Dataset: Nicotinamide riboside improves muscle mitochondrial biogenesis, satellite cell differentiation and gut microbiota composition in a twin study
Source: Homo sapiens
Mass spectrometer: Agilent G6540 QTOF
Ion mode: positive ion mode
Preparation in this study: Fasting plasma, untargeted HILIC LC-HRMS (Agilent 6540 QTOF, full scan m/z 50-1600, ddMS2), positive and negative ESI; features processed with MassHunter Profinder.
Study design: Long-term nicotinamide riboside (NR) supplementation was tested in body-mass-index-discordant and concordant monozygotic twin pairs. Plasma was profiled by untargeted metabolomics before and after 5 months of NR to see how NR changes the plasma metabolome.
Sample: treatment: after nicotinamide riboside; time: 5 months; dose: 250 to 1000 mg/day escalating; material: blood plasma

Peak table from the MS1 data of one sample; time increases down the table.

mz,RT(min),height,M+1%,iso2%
132.065,1.74,3.6e2,-,-
664.457,1.75,1.2e3,-,-
528.308,1.75,7.3e2,-,-
111.092,1.75,5.0e2,-,-
115.085,1.75,4.4e2,-,-
181.170,1.75,4.3e2,-,-
484.408,1.75,4.0e2,-,-
524.272,1.76,1.4e3,-,-
503.294,1.76,8.3e2,-,-
213.144,1.76,6.4e2,-,-
557.441,1.76,5.9e2,-,-
688.520,1.76,5.0e2,-,-
177.102,1.77,1.6e3,-,-
358.094,1.77,7.4e2,-,-
497.426,1.77,7.3e2,-,-
171.149,1.77,7.1e2,-,-
302.196,1.77,4.7e2,-,-
160.076,1.78,1.8e3,-,-
339.345,1.78,1.8e3,-,-
440.383,1.78,5.5e2,-,-
534.316,1.78,5.1e2,-,-
325.202,1.78,4.6e2,-,-
197.129,1.78,3.7e2,-,-
438.298,1.79,1.7e3,-,-
462.260,1.79,6.8e2,-,-
242.223,1.79,6.3e2,-,-
193.143,1.79,6.2e2,-,-
251.152,1.79,3.8e2,-,-
428.337,1.80,1.0e3,-,-
428.383,1.80,5.5e2,-,-
546.354,1.80,5.2e2,-,-
169.134,1.80,5.2e2,-,-
289.293,1.80,4.7e2,-,-
482.325,1.81,1.6e3,37,-
504.309,1.81,8.4e2,-,-
285.297,1.81,7.2e2,-,-
312.159,1.81,6.5e2,-,-
391.284,1.81,6.3e2,-,-
309.298,1.81,4.8e2,-,-
299.139,1.81,4.5e2,-,-
105.954,1.82,1.6e3,-,-
460.278,1.82,6.0e2,-,-
223.217,1.82,4.4e2,-,-
398.374,1.82,4.4e2,-,-
123.054,1.82,4.1e2,-,-
469.304,1.82,3.8e2,-,-
266.112,1.83,6.7e2,-,-
322.282,1.83,6.6e2,-,-
137.047,1.83,6.1e2,-,-
429.341,1.83,5.1e2,-,-
279.170,1.84,7.7e2,-,-
557.447,1.84,6.9e2,-,-
213.195,1.84,5.5e2,-,-
708.501,1.84,5.5e2,-,-
601.470,1.84,5.3e2,-,-
498.397,1.84,4.2e2,-,-
584.262,1.84,4.1e2,-,-
226.083,1.85,2.0e3,-,-
109.075,1.85,6.6e2,-,-
481.308,1.85,6.5e2,-,-
710.205,1.85,4.6e2,-,-
251.156,1.85,4.4e2,-,-
127.122,1.86,7.8e2,-,-
378.329,1.86,5.4e2,-,-
180.089,1.86,5.2e2,-,-
364.144,1.86,4.7e2,-,-
319.282,1.86,4.5e2,-,-
365.346,1.86,4.0e2,-,-
280.238,1.86,4.0e2,-,-
538.538,1.87,7.1e2,-,-
538.351,1.87,6.2e2,-,-
145.133,1.87,5.1e2,-,-
89.059,1.87,4.9e2,-,-
325.200,1.87,4.5e2,-,-
256.173,1.87,4.2e2,-,-
500.274,1.88,1.7e3,23,-
312.326,1.88,1.1e3,-,-
155.118,1.88,4.5e2,-,-
133.061,1.88,4.1e2,-,-
139.050,1.89,6.9e2,-,-
272.234,1.89,5.6e2,-,-
340.350,1.89,5.3e2,-,-
265.118,1.90,1.2e3,-,-
541.370,1.90,8.8e2,-,-
391.286,1.91,7.0e2,-,-
309.296,1.91,6.0e2,-,-
100.050,1.91,5.6e2,-,-
562.348,1.91,4.8e2,-,-
290.283,1.91,3.9e2,-,-
222.111,1.91,3.9e2,-,-
675.677,1.91,3.7e2,-,-
787.605,1.91,3.7e2,-,-
199.084,1.92,8.0e2,-,-
169.132,1.92,4.8e2,-,-
256.176,1.92,4.4e2,-,-
626.302,1.93,2.1e3,-,-
454.292,1.93,1.7e3,31,-
143.154,1.93,1.1e3,-,-
476.275,1.93,9.1e2,-,-
150.127,1.93,5.7e2,-,-
372.344,1.93,3.7e2,-,-
528.308,1.94,1.3e3,-,-
336.314,1.94,9.4e2,-,-
351.333,1.94,6.2e2,-,-
243.207,1.94,5.9e2,-,-
148.112,1.94,4.0e2,-,-
428.387,1.94,3.9e2,-,-
659.513,1.95,3.9e2,-,-
440.353,1.95,3.9e2,-,-
192.106,1.96,1.9e3,-,-
112.039,1.96,6.8e2,-,-
195.148,1.96,6.2e2,-,-
530.323,1.96,5.2e2,-,-
538.346,1.96,4.8e2,-,-
168.122,1.97,7.4e2,-,-
175.079,1.97,6.6e2,-,-
145.986,1.97,6.5e2,-,-
422.347,1.97,5.8e2,-,-
352.324,1.97,4.7e2,-,-
538.543,1.97,4.3e2,-,-
1051.577,1.98,1.7e3,46,24
439.382,1.98,1.3e3,-,-
206.118,1.98,1.3e3,-,-
570.258,1.98,1.1e3,-,-
707.491,1.98,7.9e2,-,-
1073.558,1.98,7.1e2,77,-
351.329,1.98,6.2e2,-,-
223.218,1.98,4.3e2,-,-
313.328,1.98,4.2e2,-,-
615.181,1.98,4.2e2,-,-
564.249,1.99,1.4e3,35,-
703.550,1.99,4.3e2,-,-
386.127,1.99,4.1e2,-,-
398.370,1.99,4.0e2,-,-
1027.582,2.00,1.6e3,48,-
601.265,2.00,6.7e2,-,-
312.159,2.00,6.3e2,-,-
675.673,2.00,4.0e2,-,-
1003.581,2.01,9.3e2,65,-
548.336,2.01,7.2e2,-,-
1049.559,2.01,6.9e2,-,-
540.250,2.01,6.1e2,-,-
340.353,2.01,5.5e2,-,-
131.162,2.01,5.3e2,-,-
746.561,2.01,4.3e2,-,-
287.170,2.02,7.7e2,-,-
382.378,2.02,7.3e2,-,-
256.263,2.02,4.5e2,-,-
546.256,2.03,8.2e2,-,-
213.142,2.03,5.4e2,-,-
372.273,2.03,5.3e2,-,-
157.170,2.03,5.0e2,-,-
601.215,2.03,4.8e2,-,-
277.198,2.03,4.0e2,-,-
337.143,2.04,7.6e2,-,-
229.199,2.04,7.3e2,-,-
679.511,2.04,5.3e2,-,-
119.089,2.04,4.8e2,-,-
983.604,2.04,4.4e2,-,-
672.292,2.04,4.1e2,-,-
354.339,2.04,4.0e2,-,-
408.332,2.04,3.9e2,-,-
180.100,2.05,5.8e2,-,-
382.380,2.05,5.7e2,-,-
210.162,2.05,5.0e2,-,-
520.279,2.05,4.7e2,-,-
259.103,2.06,7.8e2,-,-
90.935,2.06,5.8e2,-,-
300.201,2.06,4.7e2,-,-
272.235,2.07,6.0e2,-,-
159.150,2.08,7.4e2,-,-
497.424,2.08,7.0e2,-,-
296.160,2.08,5.9e2,-,-
134.116,2.08,5.8e2,-,-
981.592,2.08,4.6e2,-,-
675.676,2.08,3.7e2,-,-
248.092,2.09,1.1e3,-,-
301.140,2.09,9.3e2,-,-
497.420,2.09,7.5e2,-,-
518.265,2.09,5.5e2,-,-
378.175,2.09,4.8e2,-,-
171.149,2.09,4.2e2,-,-
378.325,2.10,7.8e2,-,-
247.108,2.10,7.3e2,-,-
147.077,2.10,6.6e2,-,-
386.191,2.10,5.2e2,-,-
129.066,2.10,4.2e2,-,-
126.066,2.11,6.2e2,-,-
494.812,2.11,6.1e2,-,-
172.097,2.11,5.2e2,-,-
262.254,2.11,4.7e2,-,-
123.055,2.11,4.6e2,-,-
571.461,2.12,9.0e2,-,-
174.125,2.12,7.2e2,-,-
656.312,2.12,7.0e2,-,-
365.342,2.12,4.2e2,-,-
710.206,2.12,3.9e2,-,-
129.102,2.13,9.9e2,-,-
224.128,2.13,5.1e2,-,-
290.285,2.14,5.8e2,-,-
